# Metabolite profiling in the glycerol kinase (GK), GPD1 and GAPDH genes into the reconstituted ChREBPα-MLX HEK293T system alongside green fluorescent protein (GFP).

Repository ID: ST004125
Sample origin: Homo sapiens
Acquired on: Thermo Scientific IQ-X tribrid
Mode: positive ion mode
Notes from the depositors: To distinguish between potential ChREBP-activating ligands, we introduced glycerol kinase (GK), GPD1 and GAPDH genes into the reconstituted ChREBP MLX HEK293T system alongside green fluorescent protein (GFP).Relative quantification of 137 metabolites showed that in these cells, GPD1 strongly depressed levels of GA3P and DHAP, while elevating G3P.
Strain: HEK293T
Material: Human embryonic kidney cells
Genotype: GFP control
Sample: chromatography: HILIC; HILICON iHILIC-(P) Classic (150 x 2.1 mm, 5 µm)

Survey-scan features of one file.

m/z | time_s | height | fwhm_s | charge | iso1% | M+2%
163.054 | 360 | 1.1e6 | 8 | 1 | 8 | -
240.109 | 360 | 1.1e6 | 9 | - | - | -
127.050 | 365 | 1.7e6 | 7 | - | - | -
160.035 | 365 | 1.7e6 | 7 | - | - | -
160.097 | 365 | 1.4e6 | 7 | - | - | -
203.139 | 365 | 1.3e6 | 9 | - | - | -
182.048 | 365 | 7.7e5 | 5 | - | - | -
138.053 | 366 | 1.5e6 | 7 | - | - | -
278.065 | 366 | 8.9e5 | 9 | - | - | -
116.071 | 368 | 1.8e9 | 9 | 1 | 0 | -
117.074 | 368 | 1.1e8 | 10 | 1 | 2 | -
70.065 | 368 | 9.5e7 | 6 | 1 | 4 | -
194.048 | 368 | 5.9e6 | 6 | - | - | -
368.167 | 368 | 3.6e6 | 6 | 1 | 17 | -
114.066 | 368 | 3.0e6 | 12 | - | - | -
231.134 | 368 | 1.6e6 | 9 | - | - | -
144.982 | 368 | 1.5e6 | 35 | - | - | -
131.082 | 368 | 1.3e6 | 10 | - | - | -
115.742 | 368 | 8.4e5 | 12 | - | - | -
322.055 | 369 | 7.6e5 | 7 | - | - | -
70.065 | 372 | 5.4e7 | 10 | - | - | -
157.097 | 372 | 9.1e6 | 13 | 1 | 6 | -
159.077 | 372 | 1.0e6 | 32 | - | - | -
128.071 | 372 | 7.3e5 | 21 | - | - | -
228.100 | 373 | 1.1e7 | 12 | 1 | 7 | -
304.133 | 373 | 1.7e6 | 6 | - | - | -
277.086 | 375 | 1.0e7 | 9 | 1 | 11 | 4
212.095 | 375 | 6.0e6 | 13 | 1 | 11 | -
156.102 | 375 | 3.0e6 | 7 | 1 | 8 | 18
170.093 | 376 | 1.3e7 | 9 | 1 | 9 | 2
203.053 | 376 | 1.1e6 | 10 | - | - | -
124.087 | 376 | 7.9e5 | 10 | 1 | 10 | -
219.027 | 376 | 7.4e5 | 7 | - | - | -
180.087 | 378 | 3.6e6 | 7 | 1 | 7 | -
173.092 | 378 | 2.1e6 | 7 | 1 | 6 | -
713.068 | 378 | 1.9e6 | 21 | 1 | 9 | 80
711.071 | 378 | 1.6e6 | 21 | 1 | 10 | -
85.028 | 378 | 1.6e6 | 7 | 1 | 5 | -
145.050 | 378 | 1.4e6 | 7 | 1 | 6 | -
127.039 | 378 | 1.3e6 | 7 | 1 | 7 | -
198.098 | 378 | 1.0e6 | 7 | - | - | -
709.074 | 378 | 8.3e5 | 21 | 1 | 11 | -
146.081 | 378 | 7.6e5 | 9 | - | - | -
224.059 | 379 | 2.6e6 | 6 | 1 | 6 | 4
218.103 | 379 | 9.6e5 | 9 | 1 | 14 | -
717.062 | 379 | 8.3e5 | 21 | 1 | 8 | 40
152.071 | 379 | 7.4e5 | 7 | 1 | 6 | -
148.097 | 382 | 9.3e5 | 8 | - | - | -
192.087 | 382 | 7.8e5 | 14 | - | - | -
279.047 | 388 | 1.1e6 | 8 | 1 | 9 | -
350.102 | 388 | 8.8e5 | 6 | - | - | -
170.093 | 390 | 1.7e7 | 6 | 1 | 7 | -
247.058 | 390 | 8.6e6 | 6 | 1 | 5 | -
362.102 | 390 | 1.8e6 | 4 | 1 | 13 | -
123.044 | 390 | 1.5e6 | 7 | - | - | -
198.089 | 390 | 1.3e6 | 6 | - | - | -
254.070 | 390 | 9.8e5 | 6 | - | - | -
147.044 | 390 | 9.7e5 | 7 | - | - | -
289.049 | 390 | 8.9e5 | 6 | - | - | -
220.064 | 390 | 7.6e5 | 7 | - | - | -
182.081 | 391 | 1.3e8 | 6 | 1 | 10 | -
165.055 | 391 | 1.8e7 | 6 | 1 | 10 | 5
136.076 | 391 | 1.1e7 | 7 | 1 | 8 | -
189.124 | 391 | 5.6e6 | 6 | 1 | 8 | -
132.066 | 391 | 4.0e6 | 6 | - | - | -
162.103 | 391 | 1.9e6 | 9 | - | - | -
174.033 | 391 | 1.7e6 | 4 | - | - | -
114.055 | 391 | 1.3e6 | 6 | - | - | -
146.081 | 391 | 1.2e6 | 9 | - | - | -
380.113 | 391 | 1.1e6 | 6 | - | - | -
162.123 | 391 | 9.6e5 | 9 | - | - | -
344.092 | 391 | 8.6e5 | 7 | - | - | -
119.049 | 391 | 7.7e5 | 6 | - | - | -
162.119 | 393 | 2.3e6 | 9 | - | - | -
103.039 | 393 | 8.4e5 | 10 | - | - | -
162.113 | 394 | 3.3e8 | 10 | 1 | 8 | 1
163.110 | 394 | 1.4e6 | 7 | - | - | -
213.099 | 394 | 1.3e6 | 6 | - | - | -
205.069 | 396 | 1.6e6 | 7 | - | - | -
133.061 | 396 | 9.2e5 | 7 | - | - | -
90.091 | 396 | 7.2e5 | 9 | - | - | -
178.071 | 397 | 3.8e6 | 7 | 1 | 8 | -
166.053 | 397 | 2.3e6 | 6 | - | - | -
263.070 | 397 | 1.9e6 | 7 | - | - | -
104.071 | 397 | 9.7e5 | 12 | - | - | -
282.119 | 399 | 5.2e6 | 9 | 1 | 12 | 3
262.129 | 399 | 1.9e6 | 7 | 1 | 13 | -
147.022 | 399 | 1.9e6 | 6 | - | - | -
252.108 | 399 | 1.3e6 | 7 | 1 | 9 | -
146.118 | 400 | 1.3e8 | 9 | 1 | 8 | -
349.118 | 400 | 2.5e7 | 6 | 1 | 13 | 4
310.114 | 400 | 5.6e6 | 6 | 1 | 12 | 3
274.092 | 400 | 2.7e6 | 6 | 1 | 11 | -
292.103 | 400 | 2.2e6 | 6 | 1 | 13 | -
348.070 | 400 | 1.3e6 | 6 | 1 | 15 | -
332.096 | 400 | 8.9e5 | 6 | - | - | -
160.133 | 402 | 4.6e7 | 8 | 1 | 7 | -
144.102 | 402 | 8.7e6 | 8 | 1 | 5 | 11
304.097 | 402 | 1.2e6 | 8 | 1 | 6 | -
322.107 | 402 | 1.1e6 | 8 | 1 | 15 | -
